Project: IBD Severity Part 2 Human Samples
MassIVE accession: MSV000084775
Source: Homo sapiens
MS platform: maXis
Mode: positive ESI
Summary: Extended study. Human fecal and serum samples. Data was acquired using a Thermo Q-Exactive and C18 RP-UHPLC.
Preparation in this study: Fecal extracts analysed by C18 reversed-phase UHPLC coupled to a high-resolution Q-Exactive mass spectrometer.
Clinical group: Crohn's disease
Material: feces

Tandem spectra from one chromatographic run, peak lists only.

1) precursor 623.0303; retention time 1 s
[623.031:100]
[540.005:84]
[477.988:34]
[558.015:29]
[393.971:17]
[475.994:15]
[455.984:12]
[541.007:11]
[415.971:10]
[413.979:8]
[331.953:7]
[457.983:6]
[351.962:5]
[353.955:3]

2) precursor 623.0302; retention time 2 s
[623.031:100]
[540.005:87]
[477.990:30]
[558.019:22]
[475.993:16]
[393.968:15]
[455.985:13]
[415.972:12]
[541.007:11]
[413.977:9]
[331.951:8]
[351.960:7]
[457.986:5]
[289.940:4]
[559.021:4]

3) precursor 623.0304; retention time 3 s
[623.032:100]
[540.005:83]
[477.989:31]
[558.017:27]
[393.971:17]
[475.994:16]
[455.987:13]
[413.974:8]
[541.006:8]
[331.952:8]
[415.971:8]
[457.983:4]
[353.957:4]
[351.958:4]
[289.942:4]
[478.992:4]

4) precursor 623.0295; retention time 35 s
[623.031:100]
[540.004:67]
[477.987:28]
[558.015:19]
[393.969:11]
[475.993:10]
[415.974:10]
[455.986:9]
[413.975:7]
[331.954:5]
[289.939:4]
[541.007:4]
[291.941:4]
[457.988:4]

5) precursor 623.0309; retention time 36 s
[623.031:100]
[540.006:74]
[477.987:28]
[558.015:25]
[475.992:14]
[393.973:9]
[455.988:9]
[541.012:6]
[415.974:6]
[413.980:6]
[457.981:5]
[351.958:5]
[331.949:4]
[478.987:4]

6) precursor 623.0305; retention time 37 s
[623.031:100]
[540.006:92]
[477.990:28]
[558.017:27]
[393.970:18]
[475.993:17]
[455.986:16]
[413.977:12]
[541.010:11]
[415.972:10]
[331.952:8]
[457.986:6]
[125.990:5]
[478.986:5]
[353.956:4]
[351.957:4]
[559.026:4]
[354.936:4]

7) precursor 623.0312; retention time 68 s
[623.032:100]
[540.006:76]
[477.988:26]
[558.016:23]
[475.991:18]
[455.986:16]
[393.974:12]
[415.972:11]
[541.008:9]
[413.977:8]
[331.952:5]
[289.942:5]
[478.995:4]
[457.978:4]
[559.018:3]

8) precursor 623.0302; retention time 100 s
[623.032:100]
[540.006:90]
[477.988:34]
[558.014:27]
[455.986:21]
[475.994:17]
[415.973:15]
[413.976:13]
[393.970:13]
[385.073:10]
[331.952:10]
[541.009:9]
[403.080:8]
[429.057:7]
[351.956:6]
[353.953:5]
[478.994:5]
[457.984:5]
[447.071:5]
[289.940:4]

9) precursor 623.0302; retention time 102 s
[540.006:100]
[623.033:95]
[477.990:37]
[558.019:25]
[475.995:16]
[393.970:16]
[455.987:15]
[541.008:12]
[385.068:11]
[413.974:11]
[331.953:10]
[415.976:8]
[403.082:7]
[447.074:7]
[429.057:6]
[351.961:5]
[559.020:5]
[289.941:4]
[386.073:4]
[457.984:4]
[270.026:4]
[269.933:4]
[252.016:4]
[333.951:4]
[353.955:3]
[287.944:3]

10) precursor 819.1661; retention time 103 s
[447.073:100]
[429.062:31]
[385.070:25]
[448.074:14]
[404.087:7]
[430.061:7]
[403.075:7]
[449.069:7]
[467.016:6]
[252.010:5]
[677.194:5]
[218.036:5]
[240.023:5]

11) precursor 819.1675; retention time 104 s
[447.072:100]
[429.061:41]
[448.074:22]
[430.062:14]
[449.068:11]
[385.068:8]
[403.082:8]
[458.185:6]
[394.017:5]
[479.047:5]

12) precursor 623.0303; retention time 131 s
[623.032:100]
[540.006:88]
[477.990:27]
[558.017:25]
[475.995:20]
[455.988:18]
[393.970:15]
[541.006:12]
[415.974:12]
[413.977:12]
[351.958:8]
[331.952:8]
[353.954:5]
[457.984:5]
[125.991:4]

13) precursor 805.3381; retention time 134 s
[805.343:100]
[129.101:27]
[433.175:22]
[244.127:13]
[543.196:8]
[716.288:8]
[585.250:7]
[213.084:7]
[221.091:7]
[373.164:6]
[640.293:6]
[226.118:5]
[245.135:4]
[344.125:4]
[561.281:4]
[470.224:4]
[359.123:4]
[472.219:4]
[355.154:4]
[376.126:4]
[788.318:4]
[602.191:4]
[130.099:3]
[435.184:3]
[787.308:3]

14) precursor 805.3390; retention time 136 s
[805.340:100]
[129.102:17]
[433.179:12]
[244.131:11]
[226.114:10]
[355.165:10]
[187.108:10]
[716.292:10]
[373.168:8]
[435.169:7]
[470.152:6]
[619.209:5]
[341.097:5]
[561.262:5]
[490.165:4]
[376.120:4]
[539.260:4]

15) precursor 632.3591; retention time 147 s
[632.363:100]
[596.332:17]
[512.328:12]
[239.150:10]
[365.180:9]
[597.333:8]
[513.324:7]
[614.353:7]
[229.117:7]
[515.413:6]
[216.124:5]
[287.127:5]
[515.223:5]
[481.278:5]
[509.172:5]

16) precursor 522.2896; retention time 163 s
[213.159:100]
[185.164:94]
[372.697:43]
[416.212:34]
[373.197:28]
[300.189:22]
[416.714:20]
[513.275:18]
[244.127:16]
[86.095:16]
[187.106:14]
[186.166:14]
[201.122:13]
[499.254:12]
[315.164:11]
[522.288:11]
[185.089:11]
[371.161:10]
[407.709:10]
[214.162:9]
[169.092:9]
[157.096:8]
[461.267:8]
[412.218:8]
[72.078:8]
[284.124:7]
[169.059:7]
[417.221:7]
[407.215:6]
[373.697:6]
[215.099:5]
[226.122:5]
[306.142:5]
[301.190:5]
[129.098:5]
[333.174:5]

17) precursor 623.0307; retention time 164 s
[623.032:100]
[540.004:77]
[477.990:23]
[558.021:22]
[475.998:12]
[413.977:11]
[393.968:9]
[455.985:9]
[415.970:8]
[541.010:7]
[351.960:6]
[559.018:4]
[457.986:4]

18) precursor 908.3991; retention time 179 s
[416.178:100]
[908.397:53]
[417.180:30]
[529.263:15]
[380.142:11]
[270.110:6]
[530.286:5]
[288.117:5]
[762.330:5]
[465.227:4]
[422.368:4]
[562.277:4]
[494.220:3]
[658.321:3]

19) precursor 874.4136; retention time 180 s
[401.202:100]
[874.414:35]
[456.210:17]
[402.203:16]
[502.252:10]
[213.086:9]
[474.217:8]
[757.337:8]
[284.128:7]
[457.211:5]
[286.141:5]
[739.321:4]
[343.119:4]
[856.406:4]
[614.284:4]
[86.095:4]
[403.208:3]
[383.191:3]
[838.400:3]
[553.255:3]
[590.292:2]
[535.248:2]
[438.197:2]
[740.324:2]
[428.215:2]
[503.256:2]
[302.139:2]

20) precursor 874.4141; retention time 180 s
[401.202:100]
[874.414:32]
[402.204:21]
[456.209:13]
[502.249:13]
[284.123:9]
[213.086:8]
[757.332:8]
[474.219:8]
[383.188:7]
[553.261:6]
[457.209:5]
[343.122:5]
[503.248:5]
[286.138:4]
[739.323:4]
[857.407:3]
[838.404:3]
[758.342:3]
[589.287:3]
[171.073:3]
[475.223:3]
[614.275:3]
[438.194:3]
[403.206:2]
[326.099:2]
[355.159:2]
[411.187:2]
[721.325:2]
[702.376:2]
[458.217:2]

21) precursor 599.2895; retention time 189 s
[229.154:100]
[116.070:10]
[175.072:9]
[230.156:8]
[243.135:8]
[242.073:7]
[244.128:7]
[599.298:6]
[377.200:6]
[414.203:6]
[338.185:6]
[348.170:6]
[581.281:6]
[144.072:5]
[596.316:5]
[340.181:5]
[412.250:5]
[563.520:5]
[402.124:5]
[173.084:5]
[203.069:4]
[395.153:4]
[491.259:4]
[534.262:4]
[129.100:4]
[405.281:4]

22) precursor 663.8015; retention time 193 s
[286.175:100]
[287.177:21]
[229.153:13]
[387.225:11]
[169.095:9]
[645.325:9]
[378.163:6]
[369.214:6]
[627.313:4]
[388.223:4]
[433.206:4]
[586.326:3]
[457.202:3]
[431.187:3]
[379.175:2]
[230.159:2]
[546.247:2]
[622.025:2]
[500.246:2]
[629.316:2]

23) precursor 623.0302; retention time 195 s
[623.032:100]
[540.006:86]
[477.988:30]
[558.014:23]
[455.987:18]
[393.968:16]
[475.992:12]
[413.979:12]
[415.972:8]
[541.004:7]
[457.981:6]
[353.952:5]
[331.952:4]
[478.990:4]

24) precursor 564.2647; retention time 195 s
[520.275:100]
[245.076:79]
[217.081:58]
[226.154:45]
[521.279:33]
[346.124:33]
[328.113:26]
[237.123:18]
[491.178:16]
[355.197:16]
[509.188:15]
[136.074:14]
[265.119:13]
[129.100:11]
[181.057:11]
[166.085:11]
[246.079:10]
[555.256:10]
[423.225:9]
[555.761:9]
[277.118:9]
[300.119:7]
[522.278:7]
[312.191:7]
[218.085:7]
[463.181:6]
[347.130:6]
[356.198:6]
[313.193:6]
[442.227:6]
[199.071:5]
[329.119:5]
[295.128:5]
[433.229:5]
[492.181:5]
[120.080:5]

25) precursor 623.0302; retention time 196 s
[623.032:100]
[540.006:87]
[477.986:35]
[558.017:28]
[475.989:21]
[393.968:13]
[415.969:12]
[455.987:11]
[541.009:11]
[413.975:7]
[331.956:6]
[351.960:6]
[457.984:5]
[290.924:4]
[353.955:4]
[373.964:4]
[349.966:4]
[477.000:4]
[559.020:4]

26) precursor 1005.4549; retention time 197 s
[1005.459:100]
[532.242:77]
[856.408:31]
[533.242:25]
[838.395:17]
[757.340:13]
[857.405:13]
[383.195:10]
[456.210:10]
[633.296:9]
[534.244:8]
[739.349:7]
[343.121:7]
[720.327:6]
[839.394:5]
[355.188:4]
[969.434:4]
[721.327:4]
[858.419:4]
[820.383:3]
[213.086:3]
[457.208:3]
[474.185:3]
[535.232:3]
[758.332:3]
[284.124:3]
[634.295:3]
[571.287:3]
[474.231:3]

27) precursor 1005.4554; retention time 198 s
[1005.461:100]
[532.242:100]
[856.413:36]
[533.241:32]
[383.189:21]
[838.402:17]
[857.414:17]
[456.206:15]
[757.327:14]
[284.124:11]
[634.293:11]
[721.327:10]
[361.128:8]
[820.386:8]
[686.305:7]
[858.415:6]
[839.386:6]
[484.242:6]
[758.347:6]
[287.141:5]

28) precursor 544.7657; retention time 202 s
[535.761:100]
[536.262:65]
[536.764:26]
[537.268:9]
[542.321:6]
[185.164:6]
[368.090:4]
[430.335:4]
[169.095:3]
[187.107:3]
[156.075:3]
[186.126:2]
[487.155:2]
[86.094:2]
[436.246:2]
[411.220:2]
[533.316:2]
[145.048:2]
[298.139:2]

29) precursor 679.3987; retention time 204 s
[187.107:100]
[213.160:17]
[288.153:14]
[188.109:13]
[613.338:13]
[185.167:8]
[326.240:6]
[676.343:6]
[564.313:4]
[116.067:4]
[263.131:3]
[676.851:3]
[550.269:3]
[155.069:3]
[659.325:3]
[86.095:3]
[185.127:3]
[492.215:3]
[631.355:3]
[312.103:3]
[543.338:3]
[677.325:3]
[355.097:3]
[611.357:3]

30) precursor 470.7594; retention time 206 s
[317.113:100]
[120.078:89]
[446.258:45]
[233.164:44]
[299.105:17]
[318.115:16]
[243.137:11]
[129.100:11]
[335.125:10]
[181.096:10]
[349.211:9]
[86.095:9]
[215.138:9]
[201.122:8]
[447.261:8]
[180.104:8]
[207.118:7]
[248.156:7]
[234.175:6]
[230.149:6]
[244.128:6]
[428.244:6]
[261.155:6]
[102.054:5]
[229.126:5]
[429.260:5]
[70.063:5]
[157.129:5]
[182.081:4]
[331.212:4]
[197.125:4]
[116.034:4]
[156.075:4]
[228.140:4]
[262.161:4]
[282.148:4]
